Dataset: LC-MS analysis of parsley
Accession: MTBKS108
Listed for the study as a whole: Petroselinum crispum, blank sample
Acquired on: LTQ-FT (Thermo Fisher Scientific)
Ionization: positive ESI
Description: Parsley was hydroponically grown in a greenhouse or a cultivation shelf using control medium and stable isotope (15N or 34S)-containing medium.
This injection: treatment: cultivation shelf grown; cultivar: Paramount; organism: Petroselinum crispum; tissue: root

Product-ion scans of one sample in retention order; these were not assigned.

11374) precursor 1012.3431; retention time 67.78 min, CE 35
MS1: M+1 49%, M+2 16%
538.3378  4 / 566.3550  9 / 567.2305  7 / 607.4006  9 / 608.3242  8 / 641.2727  6 / 642.2512  8 / 696.3465  4 / 719.3943  4 / 736.2939  7 / 737.2927  9 / 771.4534  6 / 797.4497  7 / 798.5096  5 / 808.3149  8 / 809.3718  40 / 810.4453  16 / 865.5518  4 / 866.4310  19 / 867.5137  10 / 883.7883  55 / 884.4670  100 / 885.3583  56 / 937.7561  6 / 938.4772  29 / 939.3827  12 / 995.4133  23 / 996.4900  11

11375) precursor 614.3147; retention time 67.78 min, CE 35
356.0629  12 / 401.4253  23 / 402.4103  23 / 416.9363  19 / 446.0432  17 / 452.1722  11 / 454.1913  15 / 466.3022  19 / 467.4243  47 / 504.6166  13 / 521.1446  10 / 531.5391  13 / 533.2513  13 / 538.7966  18 / 554.3133  19 / 564.5724  45 / 568.1625  11 / 575.9277  11 / 577.6331  10 / 579.2637  17 / 581.4606  41 / 582.4854  15 / 590.5240  14 / 595.2878  79 / 596.3364  100 / 597.2292  14 / 602.2181  11 / 606.0281  13

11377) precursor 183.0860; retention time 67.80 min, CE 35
68.9390  4 / 111.0675  3 / 129.0590  11 / 141.9041  3 / 146.9632  63 / 164.9890  100

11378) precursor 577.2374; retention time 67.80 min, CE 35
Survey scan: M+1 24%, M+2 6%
177.0330  4 / 329.3940  4 / 363.1942  4 / 401.3291  10 / 402.3544  7 / 403.3324  4 / 412.3331  9 / 429.3058  6 / 430.3195  21 / 447.7428  8 / 448.3459  21 / 468.3029  5 / 477.3350  4 / 495.3897  4 / 496.3832  14 / 506.3580  4 / 513.4006  8 / 514.3107  16 / 523.3221  8 / 524.3216  17 / 531.2162  16 / 532.2973  5 / 541.3212  32 / 542.3309  31 / 549.5246  5 / 558.5760  16 / 559.4077  100 / 560.4058  32

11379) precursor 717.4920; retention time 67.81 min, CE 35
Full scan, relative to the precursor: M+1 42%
326.2568  8 / 343.3251  29 / 358.3536  9 / 375.3191  100 / 409.4121  4 / 410.3323  4 / 685.5722  11 / 699.5451  4

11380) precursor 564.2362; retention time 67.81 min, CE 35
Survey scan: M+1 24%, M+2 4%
446.2949  5 / 503.4041  3 / 521.3196  100 / 522.3415  34 / 548.0985  8

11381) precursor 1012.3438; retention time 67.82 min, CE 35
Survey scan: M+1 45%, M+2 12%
532.2737  3 / 533.2967  3 / 566.0992  7 / 567.1467  8 / 568.2927  3 / 607.1837  7 / 608.2815  6 / 609.2946  3 / 641.2473  3 / 642.3445  7 / 643.4144  3 / 736.3411  3 / 737.4105  4 / 771.3106  4 / 797.4473  5 / 808.7245  14 / 809.4873  22 / 810.4216  14 / 866.2881  18 / 867.5647  8 / 883.5577  20 / 884.3865  100 / 885.4357  44 / 920.2953  4 / 938.4053  26 / 939.4883  11 / 995.4341  14 / 996.5435  8

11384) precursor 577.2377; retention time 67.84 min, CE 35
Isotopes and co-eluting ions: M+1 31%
329.3206  4 / 363.3117  5 / 401.3513  9 / 402.3446  9 / 403.3013  4 / 412.2852  12 / 429.4716  8 / 430.2544  22 / 431.2849  5 / 432.2192  3 / 448.2804  28 / 468.3595  4 / 477.3481  5 / 478.4196  4 / 496.2781  15 / 498.3309  4 / 506.3895  3 / 513.2875  11 / 514.3852  24 / 523.3475  8 / 524.4017  14 / 531.3062  17 / 541.2733  33 / 542.2952  39 / 549.2526  5 / 558.6030  13 / 559.3422  100 / 560.3375  32

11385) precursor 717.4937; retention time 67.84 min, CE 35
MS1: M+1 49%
326.3605  9 / 343.3852  25 / 358.3779  10 / 375.3107  100 / 409.3024  4 / 685.5721  5

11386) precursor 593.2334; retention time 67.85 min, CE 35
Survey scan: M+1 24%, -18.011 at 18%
312.2881  3 / 345.2976  3 / 446.2480  3 / 447.2413  5 / 448.2747  5 / 466.4121  6 / 482.2432  7 / 542.4989  4 / 547.3112  4 / 557.2415  4 / 558.4443  4 / 560.4788  100 / 561.4520  35 / 565.3906  4 / 574.5182  4 / 575.3427  24 / 576.3914  4

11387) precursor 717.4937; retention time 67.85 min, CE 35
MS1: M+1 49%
326.2295  12 / 343.3248  27 / 344.3174  5 / 358.3651  10 / 375.3428  100 / 376.3583  19 / 685.5827  5

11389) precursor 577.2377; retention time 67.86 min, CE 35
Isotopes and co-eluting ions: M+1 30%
363.2919  4 / 401.2991  8 / 402.2889  7 / 403.3015  5 / 412.3247  8 / 413.3698  3 / 429.3647  6 / 430.2945  24 / 431.3937  4 / 448.2416  30 / 468.2413  4 / 477.3236  4 / 478.2471  4 / 495.3138  4 / 496.3024  13 / 498.1007  6 / 506.3552  4 / 513.3453  10 / 514.3191  22 / 523.2313  7 / 524.3129  13 / 531.2099  17 / 541.2878  30 / 542.3556  37 / 549.4229  6 / 558.5400  13 / 559.3801  100 / 560.3220  26

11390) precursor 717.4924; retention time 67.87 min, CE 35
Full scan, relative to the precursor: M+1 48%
298.2452  3 / 326.3487  10 / 343.3317  25 / 358.3978  10 / 375.3657  100 / 685.5518  4

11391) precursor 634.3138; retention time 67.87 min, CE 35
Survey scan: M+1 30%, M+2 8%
209.0961  12 / 235.1414  3 / 263.0745  3 / 274.2058  6 / 313.1397  5 / 359.2949  83 / 383.4073  4 / 385.3478  13 / 402.3036  19 / 437.2278  4 / 486.2471  6 / 487.3974  3 / 488.3598  15 / 505.2285  100 / 559.4719  10 / 615.3043  6 / 616.4083  7

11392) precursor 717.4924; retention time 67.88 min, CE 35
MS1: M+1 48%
326.3354  9 / 343.3347  25 / 344.3171  5 / 358.3402  10 / 375.3524  100 / 376.3747  18

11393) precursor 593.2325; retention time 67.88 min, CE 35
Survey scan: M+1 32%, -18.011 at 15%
312.2764  3 / 313.2980  3 / 345.3545  3 / 384.3802  4 / 447.2471  7 / 448.2769  4 / 466.3806  5 / 482.2921  6 / 530.3525  4 / 542.5449  4 / 547.2766  4 / 557.3366  4 / 558.3531  4 / 560.4879  100 / 561.4605  35 / 574.5948  4 / 575.3549  19 / 576.4047  3

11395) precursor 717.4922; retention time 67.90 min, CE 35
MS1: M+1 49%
326.3067  9 / 343.3682  26 / 344.3571  5 / 358.3571  10 / 375.3660  100 / 376.3632  17

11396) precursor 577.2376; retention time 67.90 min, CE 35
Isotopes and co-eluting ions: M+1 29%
363.0645  7 / 402.3012  6 / 403.2942  9 / 412.2835  5 / 413.3120  4 / 429.2014  6 / 430.2484  18 / 431.3391  8 / 432.2756  4 / 448.2476  32 / 449.3425  11 / 495.2859  4 / 496.3182  12 / 497.3262  7 / 513.3509  9 / 514.3220  19 / 515.2504  9 / 523.2568  7 / 524.3023  14 / 525.3353  6 / 531.3622  12 / 532.4034  9 / 541.2975  26 / 542.3392  43 / 543.3741  14 / 559.3848  100 / 560.3214  58 / 561.2579  10

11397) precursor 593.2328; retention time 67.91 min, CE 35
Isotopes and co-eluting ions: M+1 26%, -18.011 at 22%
345.2170  4 / 384.3930  3 / 446.0779  4 / 447.2174  4 / 448.2642  4 / 466.3258  4 / 482.3192  5 / 542.4911  5 / 557.3271  4 / 558.3907  3 / 560.4973  100 / 561.4875  37 / 575.3212  15

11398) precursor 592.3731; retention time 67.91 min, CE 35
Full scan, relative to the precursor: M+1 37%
542.5981  5 / 560.4604  100 / 561.4893  5 / 573.2589  3

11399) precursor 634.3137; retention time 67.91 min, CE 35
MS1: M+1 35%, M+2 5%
209.1024  14 / 235.2110  4 / 274.0617  5 / 295.2382  4 / 296.3412  3 / 303.3303  4 / 313.2601  8 / 359.2257  77 / 383.3983  4 / 385.3553  10 / 401.4306  4 / 402.3650  19 / 413.1275  4 / 486.4105  4 / 487.4117  4 / 488.3481  9 / 504.6683  8 / 505.4258  100 / 559.5298  13 / 615.4191  4 / 616.4670  9 / 617.3588  3

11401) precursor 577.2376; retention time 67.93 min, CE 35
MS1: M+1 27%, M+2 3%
363.2105  5 / 402.2833  7 / 403.3202  5 / 412.2784  7 / 413.2702  5 / 429.2753  6 / 430.2738  20 / 431.2939  8 / 448.2314  32 / 449.3164  9 / 495.6733  4 / 496.4112  10 / 497.3596  5 / 513.4947  8 / 514.3694  16 / 515.3198  7 / 523.4302  8 / 524.3438  12 / 525.4080  6 / 531.3915  11 / 532.3671  8 / 541.3322  21 / 542.3126  34 / 543.3633  11 / 549.4019  5 / 559.3548  100 / 560.3539  46 / 561.2734  10

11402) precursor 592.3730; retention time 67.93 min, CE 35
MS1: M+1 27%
542.4694  5 / 560.5011  100

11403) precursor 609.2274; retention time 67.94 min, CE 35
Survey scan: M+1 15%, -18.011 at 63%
354.2665  3 / 403.1544  4 / 403.9919  3 / 421.0245  6 / 432.4610  3 / 438.3334  3 / 445.3093  3 / 462.3419  8 / 463.2083  3 / 465.2872  3 / 480.2178  8 / 482.5504  4 / 483.3340  17 / 528.1542  5 / 536.2454  4 / 547.4101  4 / 549.6193  6 / 556.2469  8 / 563.3163  17 / 564.3524  6 / 573.2122  14 / 574.1911  6 / 577.4466  3 / 581.3350  15 / 590.1873  6 / 591.2784  100 / 592.3310  13 / 599.4827  3

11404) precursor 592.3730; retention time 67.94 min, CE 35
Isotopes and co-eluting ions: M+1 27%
345.3979  4 / 384.4072  4 / 447.2155  4 / 448.3522  3 / 482.2396  5 / 542.5533  4 / 547.4274  3 / 557.2835  4 / 560.4710  100 / 561.5187  37 / 565.4468  3 / 575.2480  16 / 576.3341  3

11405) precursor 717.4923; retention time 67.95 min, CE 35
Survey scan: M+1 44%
284.1769  3 / 326.3055  9 / 327.3124  9 / 343.3182  25 / 344.3951  24 / 358.3214  10 / 359.3612  10 / 375.3544  91 / 376.3547  100 / 377.3928  13 / 686.5464  3

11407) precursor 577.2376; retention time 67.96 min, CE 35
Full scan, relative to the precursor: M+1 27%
363.2911  6 / 402.2621  7 / 403.3718  5 / 412.2473  9 / 413.3101  5 / 429.2811  7 / 430.2958  23 / 431.3259  9 / 448.2508  33 / 449.2347  10 / 478.2878  5 / 495.3168  5 / 496.3460  11 / 497.2925  5 / 513.2652  9 / 514.3362  25 / 515.3731  8 / 523.3467  8 / 524.3270  15 / 525.3315  5 / 531.3775  18 / 532.3148  7 / 541.3143  23 / 542.3647  44 / 543.4123  10 / 559.3712  100 / 560.3331  58 / 561.2950  10

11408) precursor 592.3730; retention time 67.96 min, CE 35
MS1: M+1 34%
542.5172  5 / 560.4994  100 / 561.5061  4

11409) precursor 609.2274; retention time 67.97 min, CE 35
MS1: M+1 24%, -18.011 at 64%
401.2830  5 / 405.2728  3 / 421.1287  6 / 438.4039  3 / 444.3491  3 / 462.3294  4 / 464.2463  4 / 466.1738  3 / 480.4332  11 / 483.3538  9 / 498.4692  4 / 519.3735  3 / 528.2401  6 / 536.2561  6 / 545.5688  4 / 546.4255  3 / 547.3998  3 / 549.5186  5 / 556.2240  9 / 563.2889  23 / 564.4083  8 / 565.5577  3 / 573.4102  14 / 574.3942  4 / 576.5314  5 / 581.4105  16 / 591.2674  100 / 592.3408  14

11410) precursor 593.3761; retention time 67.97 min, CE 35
345.4291  4 / 384.3561  3 / 429.2509  3 / 446.2620  3 / 447.2411  6 / 482.2952  6 / 530.4006  4 / 542.4814  4 / 557.3537  5 / 560.4832  100 / 561.4739  33 / 575.2347  21 / 576.3558  4
